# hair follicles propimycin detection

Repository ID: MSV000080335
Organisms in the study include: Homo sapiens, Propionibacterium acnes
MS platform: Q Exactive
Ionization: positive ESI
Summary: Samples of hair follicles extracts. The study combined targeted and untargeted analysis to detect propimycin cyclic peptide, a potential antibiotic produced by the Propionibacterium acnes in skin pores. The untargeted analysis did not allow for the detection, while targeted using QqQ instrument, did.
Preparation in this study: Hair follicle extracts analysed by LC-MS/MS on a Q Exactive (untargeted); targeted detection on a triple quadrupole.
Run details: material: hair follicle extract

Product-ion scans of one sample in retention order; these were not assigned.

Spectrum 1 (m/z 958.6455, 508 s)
622.314 <380> 621.311 <1000> 565.248 <203> 510.189 <143> 509.185 <497> 453.123 <219> 433.154 <137> 335.177 <171> 279.114 <296> 271.205 <182> 241.062 <93> 223.052 <555> 215.143 <120> 147.117 <90>

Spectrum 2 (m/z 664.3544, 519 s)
622.338 <410> 621.336 <1000> 509.186 <188> 495.267 <129> 433.154 <114> 415.181 <178> 279.119 <131> 239.083 <198> 229.099 <158> 225.068 <146> 223.052 <285> 173.036 <109> 161.096 <131> 147.117 <112>

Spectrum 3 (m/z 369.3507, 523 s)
324.326 <762> 175.148 <432> 161.133 <918> 149.133 <376> 147.117 <1000> 135.117 <814> 123.117 <407> 121.101 <356> 109.101 <843> 107.086 <316> 97.101 <307> 95.086 <795> 83.086 <349> 81.070 <694>

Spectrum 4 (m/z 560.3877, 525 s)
476.301 <104> 475.298 <323> 420.238 <146> 419.235 <451> 365.177 <27> 364.176 <262> 363.172 <1000> 308.112 <108> 307.109 <611> 252.050 <47> 251.047 <338> 109.101 <25> 97.101 <26> 81.070 <31>

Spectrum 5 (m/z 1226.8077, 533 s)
260.172 <157> 259.169 <1000> 203.107 <138>

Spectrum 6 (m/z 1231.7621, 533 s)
1231.761 <1000> 790.479 <59> 789.469 <65> 676.435 <54> 675.430 <26> 443.247 <26> 427.252 <63> 385.203 <31> 369.203 <134> 301.181 <28> 260.173 <118> 259.169 <200> 219.175 <188> 203.108 <45>

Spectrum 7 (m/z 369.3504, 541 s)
324.326 <337> 175.148 <306> 161.133 <765> 149.133 <354> 147.117 <1000> 135.117 <659> 123.117 <277> 121.101 <300> 109.101 <632> 107.086 <245> 97.101 <308> 95.086 <719> 83.086 <410> 81.070 <633>

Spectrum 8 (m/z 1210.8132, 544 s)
415.175 <22> 260.172 <161> 259.169 <1000> 219.174 <48> 217.159 <22> 203.106 <160> 163.112 <20>

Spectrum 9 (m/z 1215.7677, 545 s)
1215.766 <1000> 937.578 <69> 733.443 <47> 704.438 <20> 703.431 <57> 631.409 <22> 427.243 <70> 370.212 <19> 369.203 <110> 301.182 <68> 260.172 <78> 259.168 <127> 220.180 <43> 219.174 <333>

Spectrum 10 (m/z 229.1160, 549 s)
206.107 <89> 189.112 <150> 188.108 <1000> 188.094 <142> 187.098 <379> 163.098 <58> 161.082 <51> 149.083 <81> 148.089 <66> 148.074 <55> 147.080 <139> 147.068 <630> 122.071 <64> 106.040 <248>

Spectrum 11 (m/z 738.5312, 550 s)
505.407 <35> 504.405 <70> 475.297 <87> 420.238 <40> 419.235 <169> 364.175 <59> 363.172 <316> 307.108 <159> 251.047 <86> 221.155 <39> 193.162 <108> 151.112 <90> 120.090 <94> 119.086 <1000>

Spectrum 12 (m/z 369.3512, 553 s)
324.326 <300> 175.148 <363> 161.133 <840> 149.133 <345> 147.117 <1000> 135.117 <663> 133.101 <250> 123.117 <289> 121.101 <279> 109.101 <706> 97.101 <249> 95.086 <673> 83.086 <317> 81.070 <485>

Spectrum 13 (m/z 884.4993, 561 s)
447.348 <34> 429.251 <36> 428.253 <133> 427.251 <360> 413.216 <36> 297.063 <30> 229.001 <72> 135.080 <51> 133.065 <60> 129.056 <43> 120.089 <77> 119.086 <1000> 111.044 <46> 81.034 <34>

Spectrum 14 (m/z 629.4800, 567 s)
587.443 <185> 586.438 <364> 531.378 <177> 530.375 <396> 476.318 <34> 475.316 <376> 474.313 <1000> 474.220 <29> 419.254 <125> 418.250 <450> 363.191 <51> 362.188 <192> 306.124 <75> 172.116 <35>
